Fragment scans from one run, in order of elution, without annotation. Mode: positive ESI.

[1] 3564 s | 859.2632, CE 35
MAJOR [above 20% of base peak]: 271.0128; 519.0338
MODERATE [5-20%]: 433.1175; 611.2094

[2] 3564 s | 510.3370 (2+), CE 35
MAJOR [above 20% of base peak]: 446.3660; 490.2785; 534.2469; 578.3237; 622.3975
MODERATE [5-20%]: 147.1603; 236.5886; 358.3073; 402.1622; 429.2431; 473.2072; 491.4521; 517.2122; 530.5801; 561.2590; 574.3229; 579.4733; 666.3030
MINOR [below 5%]: 234.9879; 309.2067; 385.2850; 424.9858; 469.1620; 535.1403; 662.5016

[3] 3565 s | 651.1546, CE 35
MAJOR [above 20% of base peak]: 271.0886; 272.1135; 519.1108; 520.1784
MODERATE [5-20%]: 434.1648; 566.0811

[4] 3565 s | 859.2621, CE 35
MAJOR [above 20% of base peak]: 271.0235; 519.1171
MODERATE [5-20%]: 433.1254; 611.3163

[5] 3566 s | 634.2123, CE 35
MAJOR [above 20% of base peak]: 615.9591; 616.5934
MODERATE [5-20%]: 271.0825; 272.1565; 273.2507; 288.3290; 386.3353; 401.1107; 432.9631; 451.1335; 452.3668; 453.2469; 489.3846; 552.1452; 568.3378; 586.6374; 590.3054; 597.2445; 600.5228; 603.3233; 619.9604; 624.7456
MINOR [below 5%]: 270.1352; 347.1426; 509.5247; 550.4775; 601.1970; 617.4252

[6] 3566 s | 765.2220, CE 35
MAJOR [above 20% of base peak]: 301.1299; 549.0523
MODERATE [5-20%]: 286.0783; 463.0910; 505.1021; 517.1835; 679.2424
MINOR [below 5%]: 258.0988

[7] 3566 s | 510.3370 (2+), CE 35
MAJOR [above 20% of base peak]: 402.2679; 446.3332; 473.1319; 490.2550; 534.3463; 578.3197; 622.3304
MODERATE [5-20%]: 146.9998; 190.8769; 297.2394; 322.8201; 358.1789; 385.1798; 410.9685; 429.1748; 491.2889; 492.2858; 517.1761; 535.5206; 561.3453; 574.4484; 579.5367; 605.3487; 618.3326; 623.3543; 666.3110; 693.4808; 710.4269

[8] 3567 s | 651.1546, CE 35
MAJOR [above 20% of base peak]: 271.0612; 519.1613
MODERATE [5-20%]: 565.1475
MINOR [below 5%]: 433.1285

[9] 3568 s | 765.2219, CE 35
MAJOR [above 20% of base peak]: 301.1000; 549.1432
MODERATE [5-20%]: 286.1130; 463.0745; 517.1776; 679.0010
MINOR [below 5%]: 258.1565

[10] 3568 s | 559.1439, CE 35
MAJOR [above 20% of base peak]: 265.2682; 283.1407; 311.1871; 385.1911; 395.0194; 411.0217; 446.2278; 459.3714; 478.2909; 513.1329; 525.0052; 540.2695; 541.3211; 545.1327; 550.0059
MODERATE [5-20%]: 255.2431; 279.3217; 292.8376; 303.3265; 314.2764; 324.9628; 378.4137; 427.2545; 437.3425; 485.0135; 504.7042; 517.0046; 521.4913

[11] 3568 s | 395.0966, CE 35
MAJOR [above 20% of base peak]: 146.9662
MODERATE [5-20%]: 231.0335; 291.1784; 376.4016; 377.2659

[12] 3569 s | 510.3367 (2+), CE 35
MAJOR [above 20% of base peak]: 402.2805; 446.2822; 490.2926; 534.3779; 578.3144; 622.3300; 666.3848
MODERATE [5-20%]: 146.9700; 190.9977; 235.0991; 297.3029; 341.0384; 385.1440; 425.1788; 429.2347; 473.1984; 482.4089; 491.4340; 492.3620; 517.1526; 530.5359; 535.4105; 561.2021; 574.3223; 605.1042; 662.1368; 710.4250; 724.3615

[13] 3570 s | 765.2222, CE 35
MAJOR [above 20% of base peak]: 301.0972; 549.1653
MODERATE [5-20%]: 258.1646; 286.1055; 463.1283; 517.1588; 679.0142

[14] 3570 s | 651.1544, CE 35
MAJOR [above 20% of base peak]: 271.0710; 519.0962
MODERATE [5-20%]: 565.0475
MINOR [below 5%]: 433.1436

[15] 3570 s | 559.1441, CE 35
MAJOR [above 20% of base peak]: 230.9750; 395.1836; 420.2392; 468.9902; 471.3117; 478.0956; 483.0513; 497.6511; 523.0544; 531.3875; 539.8021; 541.2902
MODERATE [5-20%]: 254.9652; 263.2501; 311.2393; 325.1102; 359.3055; 362.9034; 367.2852; 371.3558; 388.4502; 390.1260; 393.4853; 408.8484; 427.4373; 485.5586; 514.1831; 514.9874

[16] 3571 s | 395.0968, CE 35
MAJOR [above 20% of base peak]: 146.9659
MODERATE [5-20%]: 118.9277; 165.0032; 231.0638; 291.1674; 377.3001

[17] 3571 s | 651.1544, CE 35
MAJOR [above 20% of base peak]: 271.0409; 272.1097; 519.2213; 520.1334
MODERATE [5-20%]: 434.1089; 566.1312

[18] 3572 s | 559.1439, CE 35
MAJOR [above 20% of base peak]: 301.2473; 311.0394; 329.0524; 351.1514; 394.9270; 429.1485; 478.5383; 523.6483; 528.8538; 540.4717; 541.2667; 549.5998
MODERATE [5-20%]: 271.1383; 314.9058; 341.1830; 353.0780; 357.2340; 379.3220; 386.3145; 424.2532; 442.7172; 462.4323; 497.2131; 499.3287; 508.8652; 514.3190; 515.3599; 531.3917

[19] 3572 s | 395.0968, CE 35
MAJOR [above 20% of base peak]: 146.9285; 231.0812
MODERATE [5-20%]: 165.0318; 273.1068; 291.0108; 377.3026

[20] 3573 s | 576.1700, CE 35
MAJOR [above 20% of base peak]: 329.0883; 394.9635; 396.0491; 473.1716; 534.5494; 558.7209; 559.6426
MODERATE [5-20%]: 256.1847; 292.9929; 305.1180; 320.7112; 363.3036; 372.3000; 381.9515; 400.2265; 421.0438; 443.3026; 445.1321; 446.1896; 464.2944; 480.3448; 521.4807; 527.8953; 535.8322; 541.4822; 543.6821; 545.0989; 561.3359

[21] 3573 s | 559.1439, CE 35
MAJOR [above 20% of base peak]: 342.7932; 429.1857; 523.5035; 531.2308; 541.1574; 542.3292; 543.2136
MODERATE [5-20%]: 208.0899; 231.1046; 271.1207; 273.1364; 276.9966; 355.3693; 358.1694; 359.4216; 386.2191; 396.0322; 407.2081; 425.3665; 478.5364; 479.3873; 504.3648; 507.1879; 515.4503; 516.5046; 543.9071; 550.1452; 550.7967

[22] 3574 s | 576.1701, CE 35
MAJOR [above 20% of base peak]: 366.7360; 395.2510; 396.2170; 410.8149; 445.3873; 465.9269; 474.0833; 490.2490; 531.2850; 534.1679; 558.3888; 559.3273
MODERATE [5-20%]: 231.1690; 264.2220; 268.2196; 329.2405; 341.7291; 375.2703; 386.0645; 421.3673; 438.5359; 446.2499; 455.1547; 473.4256; 511.8409; 540.7029; 541.4378; 568.2345

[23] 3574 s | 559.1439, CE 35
MAJOR [above 20% of base peak]: 296.0576; 380.2817; 391.3721; 395.1638; 413.1468; 427.6693; 468.6667; 471.1688; 478.6712; 499.0234; 541.4431; 542.4077; 543.5024
MODERATE [5-20%]: 182.1622; 195.0641; 233.0067; 246.1317; 271.2451; 289.2007; 312.0984; 329.3245; 344.2565; 490.7322; 506.8574; 516.2798; 525.0447; 545.1867; 550.7134

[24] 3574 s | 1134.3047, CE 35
MAJOR [above 20% of base peak]: 373.3372; 558.4646; 607.0742; 795.3305

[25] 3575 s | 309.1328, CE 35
MAJOR [above 20% of base peak]: 203.1679; 213.0383
MODERATE [5-20%]: 147.0543; 199.1041; 217.1202; 229.1331; 245.1035; 263.2475; 273.2234; 291.0860
MINOR [below 5%]: 119.0658; 227.1629; 255.0635

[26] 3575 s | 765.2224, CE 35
MAJOR [above 20% of base peak]: 301.0662; 302.1588; 549.0658; 550.0643
MODERATE [5-20%]: 229.1116; 286.0229; 287.0975; 506.2341; 680.1846; 748.3044
MINOR [below 5%]: 258.1450; 463.0869; 463.9848; 517.2025; 631.4093

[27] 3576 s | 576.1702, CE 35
MAJOR [above 20% of base peak]: 309.1928; 323.2861; 395.3141; 396.2630; 402.3182; 439.3234; 490.1799; 530.9242; 533.4930; 534.4009; 541.0966; 558.9788; 559.6126
MODERATE [5-20%]: 175.0897; 203.2569; 267.0279; 270.8326; 385.0061; 429.0107; 438.2617; 442.9733; 473.1723; 501.2115; 510.0167; 517.7381; 535.1302; 560.5285; 561.3688

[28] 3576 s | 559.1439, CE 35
MAJOR [above 20% of base peak]: 395.4344; 441.1558; 482.9754; 521.3918; 524.1703; 531.1884; 541.3923; 542.3210
MODERATE [5-20%]: 267.2638; 269.2535; 272.2232; 290.7921; 293.3215; 303.3346; 311.2179; 313.2795; 322.1779; 341.2791; 383.1720; 383.9283; 396.2815; 417.0742; 427.4950; 496.8670; 499.6795; 525.3409; 527.4261; 532.1945

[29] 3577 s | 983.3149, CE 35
MAJOR [above 20% of base peak]: 519.2056; 735.2528; 965.1404
MODERATE [5-20%]: 313.1570; 349.1745; 367.0359; 385.3066; 403.1028; 433.2296; 561.1743; 566.7845; 571.5280; 615.0725; 633.0638; 759.1997; 783.3308; 796.9348; 821.1104; 837.2780
MINOR [below 5%]: 553.2245; 819.3793

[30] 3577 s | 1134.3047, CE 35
MAJOR [above 20% of base peak]: 498.2204; 789.1322; 810.4976; 825.6859; 952.9963; 970.3103; 971.1902; 1021.5713; 1073.6428; 1106.8041
MODERATE [5-20%]: 753.1061; 783.3475; 952.3271

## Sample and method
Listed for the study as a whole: Petroselinum crispum, blank sample
Acquired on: LTQ-FT (Thermo Fisher Scientific)
Sample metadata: organism: Petroselinum crispum; cultivar: Paramount; treatment: greenhouse grown
Dataset: LC-MS analysis of parsley
Repository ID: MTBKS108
